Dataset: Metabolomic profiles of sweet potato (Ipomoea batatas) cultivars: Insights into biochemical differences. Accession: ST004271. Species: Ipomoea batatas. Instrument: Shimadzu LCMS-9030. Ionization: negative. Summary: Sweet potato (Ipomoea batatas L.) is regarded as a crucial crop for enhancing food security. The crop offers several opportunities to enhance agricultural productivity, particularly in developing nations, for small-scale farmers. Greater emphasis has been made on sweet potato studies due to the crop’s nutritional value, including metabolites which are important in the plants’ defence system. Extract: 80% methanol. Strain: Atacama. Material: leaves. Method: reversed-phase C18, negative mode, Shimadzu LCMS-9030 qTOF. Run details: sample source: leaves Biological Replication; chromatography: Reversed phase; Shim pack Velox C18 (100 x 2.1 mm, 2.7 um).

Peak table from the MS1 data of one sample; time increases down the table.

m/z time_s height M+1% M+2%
597.0392 411 3.6e3 - -
574.2547 411 1.9e3 - -
506.3133 411 1.9e3 - -
579.9030 411 1.7e3 - -
909.5117 411 1.3e3 - -
653.3768 411 1.8e3 49 -
279.2329 411 1.7e3 - -
579.0741 411 1.2e3 - -
664.3843 411 1.2e3 - -
597.9005 411 1.0e3 - -
395.2216 412 1.4e3 - -
597.9253 412 1.2e3 - -
617.2078 412 1.1e3 - -
690.3570 412 1.1e3 - -
579.8531 412 1.1e3 - -
637.2463 412 1.0e3 - -
953.5662 412 4.3e3 50 18
908.5091 412 2.8e3 - -
476.7446 412 1.7e3 - -
597.4443 412 1.4e3 - -
476.6491 412 1.1e3 - -
553.2706 412 3.1e3 - -
575.2616 412 1.7e3 - -
997.5568 412 1.4e3 - -
579.1125 412 1.9e3 - -
477.7169 412 1.1e3 - -
579.8286 412 1.0e3 - -
595.2162 413 4.3e3 - -
975.5478 413 2.3e3 54 -
595.1004 413 2.1e3 - -
476.6805 413 1.6e3 - -
574.2106 413 1.2e3 - -
596.1274 413 2.0e3 - -
608.0766 413 1.7e3 - -
984.5607 413 1.5e3 57 -
481.1379 413 9.9e2 - -
477.4058 413 1.3e3 - -
696.3428 413 1.0e3 - -
559.2025 413 9.7e2 - -
607.1995 413 4.0e3 39 15
445.1646 413 2.2e3 - -
877.4669 413 1.9e3 54 -
481.2158 413 1.6e3 - -
477.1842 413 9.8e2 - -
944.5065 414 2.8e3 - -
566.1351 414 2.4e3 - -
579.3629 414 1.2e3 - -
293.1794 414 3.9e3 19 -
980.5284 414 3.2e3 55 -
951.5562 414 1.5e3 - -
595.2383 414 1.0e3 - -
565.1390 414 2.4e3 - -
960.5522 414 2.9e3 - -
596.0228 414 2.1e3 - -
596.3685 414 1.8e3 - -
477.8691 414 1.4e3 - -
945.5095 414 1.3e3 - -
448.1150 414 1.3e3 44 -
448.0811 414 1.0e3 53 -
478.6648 414 1.0e3 - -
567.1369 414 9.9e2 - -
482.1704 414 9.8e2 - -
445.5762 414 3.8e3 - -
478.2542 414 1.2e3 - -
447.4978 414 1.1e3 - -
448.0137 414 9.9e2 - -
479.2880 415 2.4e3 - -
447.1460 415 1.9e3 - -
481.9969 415 2.7e3 - -
447.0019 415 1.5e3 - -
476.7804 415 1.1e3 - -
953.5193 415 1.0e3 - -
476.9442 415 1.0e3 - -
482.7230 415 3.7e3 - -
450.2666 415 1.5e3 - -
447.1221 415 1.3e3 - -
477.6598 415 1.1e3 - -
445.8360 415 4.0e3 65 -
278.1587 415 3.0e3 - -
914.4705 415 2.5e3 39 -
279.1687 415 2.3e3 - -
447.6938 415 2.2e3 - -
446.5719 415 2.2e3 - -
446.1466 415 1.8e3 - -
446.8950 415 1.4e3 - -
446.9202 415 1.3e3 - -
482.4631 415 1.3e3 - -
476.7412 415 1.1e3 - -
446.7466 416 2.6e3 - -
481.4522 416 2.1e3 - -
595.1130 416 2.0e3 - -
482.3357 416 1.9e3 - -
447.2041 416 1.5e3 - -
477.6903 416 1.5e3 - -
447.1736 416 1.5e3 - -
976.4174 416 1.1e3 - -
961.3657 416 1.0e3 - -
445.6815 416 4.3e3 - -
446.7217 416 3.1e3 - -
446.8037 416 2.2e3 - -
